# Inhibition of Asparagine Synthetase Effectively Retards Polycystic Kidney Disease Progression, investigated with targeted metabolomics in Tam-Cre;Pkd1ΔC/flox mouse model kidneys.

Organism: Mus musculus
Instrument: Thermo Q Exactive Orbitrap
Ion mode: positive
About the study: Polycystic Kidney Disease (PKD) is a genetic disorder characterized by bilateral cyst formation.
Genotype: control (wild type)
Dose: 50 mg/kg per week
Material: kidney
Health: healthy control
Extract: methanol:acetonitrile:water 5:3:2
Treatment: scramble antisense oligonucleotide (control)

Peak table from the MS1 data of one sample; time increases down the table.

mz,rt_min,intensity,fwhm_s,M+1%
98.014,3.93,9.9e5,1,-
155.991,3.93,9.7e5,15,-
131.035,3.93,5.1e5,5,-
97.969,3.93,4.5e5,5,-
160.006,3.93,4.1e5,9,-
288.893,3.93,2.5e5,7,-
89.003,3.93,2.4e5,1,-
157.006,3.93,1.7e5,5,-
121.966,3.93,1.5e5,4,-
170.985,3.93,1.4e5,11,-
90.007,3.94,1.6e6,17,-
182.980,3.94,3.7e5,7,-
129.979,3.94,3.3e5,9,-
132.978,3.94,2.0e5,3,-
331.915,3.94,1.5e5,7,-
143.997,3.94,1.3e5,2,-
95.044,3.94,1.2e5,2,-
200.996,3.94,1.0e6,14,-
149.988,3.94,6.8e5,2,-
143.959,3.94,3.0e5,1,-
96.961,3.94,2.9e5,8,-
166.004,3.94,1.7e5,8,-
87.004,3.95,1.4e6,12,-
105.520,3.95,1.3e6,5,-
213.946,3.95,4.9e5,6,-
167.013,3.95,4.1e5,6,-
111.530,3.95,3.3e5,4,-
78.500,3.95,2.0e5,5,-
173.985,3.95,1.5e5,3,-
136.062,3.95,1.3e5,2,-
114.964,3.95,9.1e5,11,-
196.017,3.95,6.5e5,9,-
182.990,3.95,4.2e5,7,-
97.969,3.95,4.1e5,4,-
188.000,3.95,3.6e5,5,-
113.029,3.95,2.8e5,4,-
72.937,3.95,2.4e5,5,-
153.998,3.95,1.3e5,6,-
305.899,3.96,1.6e6,8,-
285.893,3.96,9.3e5,6,-
90.005,3.96,8.5e5,11,-
326.920,3.96,6.0e5,7,-
191.001,3.96,2.6e5,7,-
199.949,3.96,2.6e5,2,-
197.001,3.96,2.4e5,7,-
252.401,3.96,2.1e5,7,-
69.495,3.96,1.8e5,6,-
264.873,3.96,1.3e5,7,-
102.128,3.96,1.3e5,2,-
464.723,3.96,1.3e5,4,-
127.979,3.96,3.7e5,8,-
160.964,3.96,3.2e5,8,-
246.862,3.96,3.1e5,6,-
120.026,3.96,2.2e5,4,-
505.749,3.96,1.8e5,2,-
150.988,3.96,1.6e5,8,-
193.504,3.96,1.5e5,8,-
227.944,3.96,1.5e5,2,-
98.014,3.97,1.3e6,3,-
359.819,3.97,3.6e5,7,-
89.011,3.97,3.5e5,8,-
125.964,3.97,2.9e5,11,-
411.020,3.97,2.3e5,2,-
303.904,3.97,2.1e5,11,-
145.986,3.97,2.0e5,11,-
100.932,3.97,1.9e5,5,-
193.989,3.97,1.9e5,11,-
193.999,3.97,1.8e5,2,-
327.919,3.97,1.7e5,4,-
172.991,3.97,1.6e5,6,-
147.984,3.97,1.2e5,2,-
196.997,3.97,1.0e5,8,-
110.018,3.97,1.1e6,3,-
119.523,3.97,9.0e5,8,-
108.015,3.97,6.5e5,12,-
272.914,3.97,2.4e5,2,-
101.012,3.97,2.3e5,2,-
113.528,3.97,1.9e5,5,-
152.489,3.97,1.9e5,5,-
364.798,3.97,1.5e5,5,-
90.507,3.97,1.4e6,1,-
247.943,3.97,3.1e5,12,-
143.959,3.97,3.0e5,2,-
234.459,3.97,2.2e5,2,-
155.974,3.97,2.1e5,10,-
110.027,3.97,2.0e5,6,-
107.020,3.98,7.3e5,6,-
142.962,3.98,6.8e5,11,-
111.023,3.98,5.6e5,5,-
157.974,3.98,4.7e5,9,-
249.593,3.98,2.3e5,6,-
441.189,3.98,1.7e5,10,-
110.030,3.98,1.5e5,6,-
70.013,3.98,1.3e5,2,-
354.932,3.98,1.3e5,4,-
170.488,3.98,1.3e5,2,-
116.524,3.98,1.8e6,7,-
91.505,3.98,9.8e5,8,-
149.988,3.98,8.2e5,3,-
117.530,3.98,4.4e5,9,-
156.994,3.98,1.8e5,9,-
102.509,3.98,1.6e5,3,-
291.885,3.98,1.2e5,3,-
173.001,3.98,1.2e5,4,-
145.990,3.98,1.1e5,6,-
110.023,3.99,9.1e5,2,-
172.006,3.99,7.6e5,13,-
95.044,3.99,1.6e5,2,-
137.483,3.99,1.2e5,4,-
853.968,3.99,1.1e5,2,-
163.965,3.99,1.0e5,4,-
74.096,3.99,4.1e5,11,-
119.025,3.99,2.3e5,10,-
182.993,3.99,9.8e4,3,-
341.924,3.99,8.2e4,2,-
138.480,4.00,7.9e5,8,-
201.991,4.00,7.0e5,11,-
107.020,4.00,4.9e5,1,-
300.920,4.00,2.6e5,8,-
177.980,4.00,1.8e5,5,-
336.803,4.00,1.3e5,5,-
158.003,4.00,1.0e6,15,-
98.014,4.00,9.4e5,2,14
143.959,4.00,3.3e5,2,-
155.987,4.00,2.1e5,1,-
456.168,4.00,1.8e5,13,-
91.028,4.00,1.5e5,7,-
182.496,4.00,1.4e5,3,-
67.996,4.01,2.6e5,5,-
77.001,4.01,2.2e5,8,-
78.999,4.01,1.5e5,6,-
119.536,4.01,1.5e5,2,-
110.027,4.01,1.4e5,2,-
120.526,4.01,1.4e5,6,-
112.024,4.01,1.1e5,5,-
113.029,4.01,3.6e5,3,-
714.643,4.01,2.4e5,3,-
158.993,4.01,1.7e5,6,-
214.447,4.01,1.1e5,2,-
182.991,4.01,2.5e5,5,-
94.547,4.01,1.1e5,4,-
297.242,4.01,1.1e5,2,-
505.749,4.01,1.1e5,4,-
98.014,4.02,8.0e5,2,-
200.996,4.02,7.2e5,6,-
149.988,4.02,6.7e5,1,-
107.020,4.02,5.2e5,2,-
132.978,4.02,1.6e5,7,-
168.484,4.02,1.4e5,7,-
165.994,4.02,1.2e5,5,-
130.979,4.02,1.1e5,5,-
420.545,4.02,1.0e5,4,-
212.949,4.02,7.8e4,4,-
154.993,4.02,3.5e5,1,-
155.987,4.02,1.9e5,1,-
247.468,4.02,1.6e5,7,-
78.500,4.02,1.4e5,5,-
101.012,4.02,1.2e5,2,-
104.522,4.02,1.1e5,3,-
137.964,4.02,9.5e4,4,-
90.507,4.03,1.7e6,1,-
119.516,4.03,1.3e5,4,-
131.035,4.03,2.4e5,2,-
138.980,4.03,2.3e5,8,-
277.860,4.03,1.1e5,5,-
779.519,4.03,9.5e4,3,-
170.488,4.03,8.9e4,7,-
238.463,4.03,8.1e4,2,-
464.722,4.03,7.4e4,4,-
115.964,4.04,1.1e6,12,-
157.994,4.04,9.6e4,2,-
102.010,4.04,8.4e4,8,-
193.999,4.04,7.9e4,2,-
118.029,4.04,7.9e4,4,-
120.025,4.04,1.1e5,3,-
336.803,4.04,8.5e4,1,-
110.524,4.05,1.3e5,2,-
143.997,4.05,1.0e5,8,-
126.055,4.05,7.3e4,2,-
90.507,4.05,1.4e6,2,-
167.013,4.05,3.3e5,11,-
224.465,4.05,1.7e5,4,-
111.522,4.06,1.3e6,6,-
143.959,4.06,2.0e5,3,-
70.013,4.06,1.6e5,2,-
857.369,4.06,1.5e5,2,-
69.495,4.06,1.1e5,5,-
160.984,4.06,8.6e4,11,-
173.985,4.06,8.5e4,5,-
90.507,4.06,1.1e6,2,-
107.020,4.06,3.8e5,2,-
113.029,4.06,1.9e5,1,-
83.038,4.06,1.3e5,10,-
173.001,4.06,1.0e5,4,-
354.932,4.06,8.8e4,3,-
101.011,4.06,1.4e5,1,-
135.970,4.06,8.9e4,2,-
156.976,4.07,2.3e5,4,-
72.937,4.07,1.5e5,2,-
201.008,4.07,7.8e4,10,-
235.960,4.07,7.7e4,6,-
113.029,4.07,1.7e5,2,-
77.001,4.07,1.3e5,8,-
120.026,4.07,1.1e5,4,-
108.518,4.08,1.8e5,4,-
166.004,4.08,1.0e5,5,-
98.014,4.08,5.1e5,5,-
200.991,4.08,1.4e5,12,-
101.012,4.08,1.4e5,4,-
109.516,4.08,8.9e4,10,-
90.526,4.09,1.4e6,3,-
112.520,4.09,4.6e5,8,-
404.816,4.09,1.4e5,5,-
119.957,4.09,8.3e4,4,-
187.959,4.09,7.2e4,4,-
112.528,4.09,1.8e6,4,-
184.986,4.09,1.4e6,3,-
98.016,4.09,3.1e5,1,-
154.986,4.09,1.3e5,2,-
146.973,4.09,9.4e4,4,-
141.955,4.09,8.5e4,2,-
190.993,4.09,8.2e4,12,-
123.964,4.09,7.4e4,6,-
169.998,4.10,1.0e5,18,-
158.003,4.10,8.8e5,6,6
98.016,4.10,2.1e5,3,-
217.998,4.10,1.7e5,8,-
182.991,4.10,1.1e5,8,-
249.957,4.10,1.0e5,5,-
214.004,4.10,9.4e4,11,-
155.987,4.11,9.2e4,3,-
191.962,4.11,8.0e4,13,-
90.507,4.11,1.0e6,6,-
119.517,4.11,9.0e4,5,-
258.886,4.11,8.4e4,13,-
69.495,4.11,7.3e4,4,-
96.011,4.12,1.0e5,2,-
170.469,4.12,9.7e4,6,-
99.015,4.12,9.6e4,4,-
119.536,4.12,9.2e4,2,-
77.999,4.12,1.6e6,2,-
186.956,4.12,1.6e6,6,5
117.028,4.12,1.7e5,3,-
143.959,4.12,1.6e5,5,-
163.990,4.12,1.0e5,5,-
155.987,4.12,9.4e4,5,-
102.509,4.12,9.2e4,2,-
234.957,4.12,7.4e4,10,-
149.988,4.13,2.5e5,7,-
197.992,4.13,1.5e5,12,-
69.994,4.13,9.7e4,3,-
135.970,4.13,8.6e4,6,-
172.995,4.13,8.1e4,2,-
199.988,4.13,1.9e6,12,-
68.993,4.13,1.2e6,3,-
97.969,4.13,1.1e5,6,-
304.892,4.14,4.8e5,15,-
276.897,4.14,4.2e5,16,-
108.518,4.14,1.7e5,1,-
171.993,4.14,1.6e6,10,-
176.972,4.14,1.3e6,7,-
147.971,4.14,4.1e5,10,-
174.957,4.14,8.1e4,1,-
117.935,4.14,7.9e4,14,-
186.956,4.15,1.7e6,1,-
130.967,4.15,6.8e5,22,-
114.967,4.15,3.2e5,5,-
117.530,4.15,1.8e5,3,-
261.491,4.15,8.6e4,7,-
182.980,4.15,8.1e4,6,-
77.999,4.15,1.4e6,11,-
119.517,4.15,8.7e4,2,-
85.076,4.15,8.3e4,5,-
104.522,4.15,7.7e4,3,-
227.983,4.16,3.2e5,15,-
89.011,4.16,1.1e5,4,-
172.996,4.16,8.5e4,2,-
274.901,4.16,7.3e4,10,-
130.533,4.16,5.3e5,4,-
176.972,4.17,1.0e6,2,4
98.014,4.17,2.3e5,5,-
154.986,4.17,1.0e5,3,-
154.995,4.17,8.5e4,4,-
96.961,4.18,1.3e5,6,-
102.034,4.18,1.3e6,10,-
148.977,4.18,5.4e5,20,-
98.016,4.18,1.5e5,3,-
162.998,4.18,1.4e5,28,-
172.996,4.18,7.6e4,2,-
91.505,4.19,3.3e5,12,-
97.969,4.19,9.0e4,2,-
117.028,4.20,1.1e5,3,-
90.507,4.21,7.0e5,2,-
145.035,4.21,7.5e4,5,-
108.518,4.21,1.3e5,2,-
68.993,4.22,9.2e5,4,-
81.521,4.22,5.3e5,10,-
113.029,4.22,1.2e5,2,-
171.993,4.23,1.3e6,11,5
294.863,4.23,1.0e5,14,-
109.023,4.23,1.6e6,3,-
112.520,4.23,2.6e5,3,-
100.510,4.24,1.1e6,5,-
119.029,4.24,1.6e5,4,-
98.016,4.24,9.8e4,1,-
90.507,4.24,8.4e5,2,-
158.003,4.24,7.3e5,2,-
68.993,4.25,6.9e5,2,-
107.020,4.25,1.7e5,3,-
117.028,4.26,8.8e4,2,-
118.528,4.28,1.2e6,5,-
90.507,4.28,6.2e5,4,-
158.003,4.28,7.2e5,3,-
156.991,4.29,3.8e5,5,-
154.994,4.29,9.2e4,3,-
109.023,4.29,1.2e6,4,-
98.016,4.29,1.2e5,3,-
113.029,4.31,7.9e4,2,-
115.964,4.33,4.3e5,5,-
68.993,4.33,6.5e5,4,-
112.018,4.33,1.5e6,1,-
90.507,4.34,6.2e5,8,-
119.029,4.34,1.4e5,4,-
112.018,4.35,1.4e6,4,-
107.020,4.37,1.6e5,11,-
119.029,4.37,9.1e4,2,-
90.526,4.38,1.2e6,3,-
234.947,4.38,1.8e5,29,-
112.520,4.38,1.3e5,4,-
158.003,4.38,6.6e5,3,-
121.065,4.40,2.9e5,12,-
68.993,4.41,4.0e5,3,-
102.034,4.42,5.5e5,13,-
115.964,4.42,3.0e5,3,-
112.018,4.43,1.1e6,1,-
130.966,4.44,4.0e5,2,-
112.520,4.45,9.4e4,8,-
90.507,4.50,4.6e5,7,-
68.993,4.50,2.9e5,10,-
104.107,4.66,7.6e4,2,-
113.964,4.74,1.8e6,2,-
113.964,4.79,1.8e6,2,-
99.512,4.80,1.9e6,1,-
99.014,4.80,6.9e5,8,-
99.512,4.88,1.8e6,1,-
